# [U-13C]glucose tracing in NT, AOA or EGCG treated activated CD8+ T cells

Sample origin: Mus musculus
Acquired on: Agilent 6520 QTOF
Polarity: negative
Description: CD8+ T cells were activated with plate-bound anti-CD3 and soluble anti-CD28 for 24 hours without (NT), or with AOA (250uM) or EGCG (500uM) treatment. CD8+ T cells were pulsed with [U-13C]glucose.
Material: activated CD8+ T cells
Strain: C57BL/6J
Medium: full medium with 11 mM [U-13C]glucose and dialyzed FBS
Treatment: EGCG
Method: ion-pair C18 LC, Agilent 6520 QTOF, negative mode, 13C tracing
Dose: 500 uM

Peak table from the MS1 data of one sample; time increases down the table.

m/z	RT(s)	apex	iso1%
188.998	102	2.3e3	-
216.990	102	2.2e3	-
361.005	102	1.8e3	-
283.006	102	1.7e3	-
90.018	102	4.0e3	-
305.011	102	2.3e3	-
168.996	102	1.4e3	-
191.010	102	3.5e3	-
236.999	102	2.0e3	-
157.050	102	3.2e3	-
133.007	102	2.5e3	-
379.006	102	1.5e3	-
159.008	103	3.8e3	-
186.987	103	3.3e3	-
223.011	103	2.2e3	-
343.006	103	1.8e3	-
221.006	103	1.5e3	-
246.999	103	1.5e3	-
333.008	103	1.5e3	-
437.008	103	1.5e3	-
499.011	103	1.1e3	-
194.995	103	2.4e3	-
303.001	103	1.5e3	-
393.006	103	1.2e3	-
299.014	103	2.2e3	-
251.002	103	1.4e3	-
127.076	103	1.1e3	-
301.007	104	2.0e3	-
433.011	104	1.5e3	-
179.033	104	2.6e3	-
162.838	104	2.3e3	-
151.001	104	1.4e3	-
327.002	104	1.3e3	-
234.996	104	1.6e3	-
267.003	104	1.5e3	-
445.003	104	1.3e3	-
164.835	104	1.2e3	-
363.002	104	1.6e3	-
246.998	104	1.5e3	-
270.140	104	1.1e3	-
225.004	105	2.1e3	-
274.998	105	1.5e3	-
457.006	105	1.3e3	-
197.807	105	4.2e3	-
160.841	105	2.5e3	-
630.971	105	1.4e3	-
443.010	105	1.3e3	-
517.012	105	1.1e3	-
195.810	105	3.9e3	-
114.991	105	1.8e3	-
311.002	105	1.4e3	-
199.804	106	2.2e3	-
153.065	106	1.8e3	-
278.992	106	1.7e3	-
330.995	106	1.7e3	-
429.015	106	1.3e3	-
415.008	106	1.6e3	-
373.013	106	2.2e3	-
359.000	106	2.3e3	-
315.008	106	2.3e3	-
321.005	107	1.8e3	-
303.003	107	1.6e3	-
186.003	107	1.2e3	-
186.001	107	1.1e3	-
145.085	107	3.9e3	-
207.011	107	1.4e3	-
353.007	107	2.4e3	-
154.014	107	1.3e3	-
260.994	108	3.0e3	-
106.004	108	2.4e3	-
100.933	108	1.9e3	-
74.007	108	1.8e3	-
321.001	108	4.5e3	-
371.003	108	4.4e3	-
342.999	108	4.3e3	-
559.024	108	4.3e3	-
389.003	108	4.3e3	-
519.015	108	3.9e3	-
489.009	108	3.8e3	-
485.003	108	3.8e3	-
453.005	108	3.7e3	-
439.008	108	3.7e3	-
271.000	108	3.3e3	-
605.019	108	2.9e3	-
567.007	108	2.9e3	-
617.011	108	2.8e3	-
603.016	108	2.7e3	-
619.024	108	2.5e3	-
451.006	109	4.5e3	-
517.006	109	4.5e3	-
575.014	109	4.4e3	-
543.013	109	4.4e3	-
395.010	109	4.4e3	-
289.005	109	4.4e3	-
605.024	109	4.4e3	-
529.009	109	4.3e3	-
475.011	109	4.2e3	-
525.013	109	4.2e3	-
469.010	109	4.2e3	-
573.023	109	4.1e3	-
483.011	109	4.1e3	-
569.018	109	4.1e3	-
443.009	109	4.1e3	-
139.002	109	4.1e3	-
537.018	109	4.1e3	-
593.014	109	4.1e3	-
236.994	109	4.1e3	-
567.015	109	4.0e3	-
557.017	109	4.0e3	-
407.003	109	4.0e3	-
507.015	109	4.0e3	-
437.006	109	4.0e3	-
533.010	109	4.0e3	-
561.011	109	4.0e3	-
473.016	109	4.0e3	-
505.017	109	3.9e3	-
589.019	109	3.9e3	-
539.015	109	3.9e3	-
641.024	109	3.9e3	-
521.015	109	3.9e3	-
659.023	109	3.8e3	-
587.021	109	3.8e3	-
677.022	109	3.7e3	-
487.011	109	3.7e3	-
607.017	109	3.7e3	-
553.016	109	3.7e3	-
601.018	109	3.6e3	-
471.008	109	3.6e3	-
599.011	109	3.6e3	-
551.015	109	3.6e3	-
625.016	109	3.6e3	-
623.020	109	3.5e3	-
611.015	109	3.5e3	-
637.022	109	3.5e3	-
663.015	109	3.5e3	-
653.020	109	3.5e3	-
425.008	109	3.4e3	-
503.013	109	3.4e3	-
619.019	109	3.4e3	-
535.012	109	3.4e3	-
673.023	109	3.4e3	-
639.021	109	3.3e3	-
691.022	109	3.3e3	-
705.023	109	3.3e3	-
571.014	109	3.3e3	-
260.999	109	3.2e3	-
603.023	109	3.1e3	-
159.066	109	3.0e3	-
657.019	109	3.0e3	-
583.019	109	3.0e3	-
671.021	109	3.0e3	-
643.015	109	3.0e3	-
585.017	109	2.9e3	-
621.024	109	2.9e3	-
687.027	109	2.9e3	-
689.018	109	2.9e3	-
142.993	109	2.8e3	-
633.017	109	2.8e3	-
647.020	109	2.7e3	-
635.023	109	2.7e3	-
617.019	109	2.7e3	-
683.021	109	2.6e3	-
669.024	109	2.6e3	-
675.014	109	2.6e3	-
713.017	109	2.6e3	-
651.024	109	2.6e3	-
661.017	109	2.4e3	-
199.002	109	2.4e3	-
665.018	109	2.4e3	-
719.028	109	2.4e3	-
679.020	109	2.3e3	-
176.038	109	2.3e3	-
703.022	109	2.3e3	-
685.023	109	2.3e3	-
701.023	109	2.2e3	-
707.019	109	2.2e3	-
717.021	109	2.1e3	-
715.027	109	2.1e3	-
725.017	109	2.0e3	-
191.000	109	2.0e3	-
173.079	109	1.8e3	-
729.024	109	1.5e3	-
765.022	109	1.3e3	-
171.065	109	4.4e3	-
185.006	109	4.1e3	-
497.005	109	3.8e3	-
655.022	109	3.7e3	-
493.362	109	3.2e3	-
709.026	109	3.0e3	-
681.008	109	2.8e3	-
352.223	109	2.8e3	-
727.022	109	2.7e3	-
667.018	109	2.6e3	-
741.020	109	2.5e3	-
116.007	109	2.5e3	-
723.022	109	2.5e3	-
407.260	109	2.5e3	-
699.019	109	2.4e3	-
721.018	109	2.4e3	-
773.020	109	2.4e3	-
